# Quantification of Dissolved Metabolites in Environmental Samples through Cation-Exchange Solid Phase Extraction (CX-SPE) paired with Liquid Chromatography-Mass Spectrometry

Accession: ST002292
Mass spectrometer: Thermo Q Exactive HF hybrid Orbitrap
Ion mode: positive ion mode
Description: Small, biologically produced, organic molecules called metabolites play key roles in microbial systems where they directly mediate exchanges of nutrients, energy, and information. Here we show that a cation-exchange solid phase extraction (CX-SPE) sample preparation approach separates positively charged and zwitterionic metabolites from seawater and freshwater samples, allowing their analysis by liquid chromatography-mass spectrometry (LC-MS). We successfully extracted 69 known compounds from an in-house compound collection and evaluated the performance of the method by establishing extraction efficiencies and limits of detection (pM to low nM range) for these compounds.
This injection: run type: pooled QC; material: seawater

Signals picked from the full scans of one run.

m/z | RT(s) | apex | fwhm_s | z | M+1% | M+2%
153.066 | 353 | 3.6e4 | 37 | - | - | -
464.993 | 353 | 2.8e4 | 11 | - | - | -
134.118 | 353 | 2.6e4 | 45 | - | - | -
98.061 | 353 | 2.6e4 | 99 | - | - | -
165.076 | 353 | 2.2e4 | 8 | - | - | -
385.223 | 353 | 1.7e4 | 11 | - | - | -
198.149 | 354 | 3.6e4 | 223 | - | - | -
394.234 | 354 | 3.3e4 | 90 | - | - | -
226.054 | 354 | 2.7e4 | 5 | - | - | -
137.071 | 354 | 1.9e4 | 9 | - | - | -
324.077 | 355 | 2.8e4 | 22 | - | - | -
275.104 | 355 | 2.3e4 | 30 | - | - | -
108.081 | 355 | 2.2e4 | 6 | - | - | -
144.087 | 355 | 2.2e4 | 14 | - | - | -
82.053 | 355 | 2.0e4 | 25 | - | - | -
196.108 | 356 | 9.5e4 | 23 | - | - | -
91.051 | 356 | 7.7e4 | 26 | - | - | -
136.022 | 356 | 5.0e4 | 396 | - | - | -
312.276 | 356 | 4.8e4 | 73 | - | - | -
245.981 | 356 | 4.6e4 | 13 | - | - | -
314.180 | 356 | 3.3e4 | 71 | - | - | -
208.170 | 356 | 3.0e4 | 252 | - | - | -
153.102 | 356 | 2.5e4 | 44 | - | - | -
391.190 | 356 | 2.5e4 | 43 | - | - | -
258.243 | 356 | 2.3e4 | 8 | - | - | -
140.071 | 356 | 2.3e4 | 56 | - | - | -
164.107 | 356 | 2.0e4 | 16 | - | - | -
136.076 | 356 | 1.9e4 | 13 | - | - | -
141.113 | 356 | 1.8e4 | 11 | - | - | -
119.061 | 357 | 5.0e4 | 32 | - | - | -
109.102 | 357 | 2.5e4 | 9 | - | - | -
506.039 | 357 | 2.3e4 | 16 | - | - | -
209.129 | 357 | 2.1e4 | 53 | - | - | -
154.050 | 357 | 2.1e4 | 9 | - | - | -
84.058 | 357 | 2.0e4 | 9 | - | - | -
493.327 | 357 | 1.9e4 | 12 | - | - | -
212.165 | 357 | 1.9e4 | 9 | - | - | -
302.244 | 358 | 5.4e4 | 266 | - | - | -
126.078 | 358 | 3.2e4 | 14 | - | - | -
235.913 | 358 | 2.2e4 | 9 | - | - | -
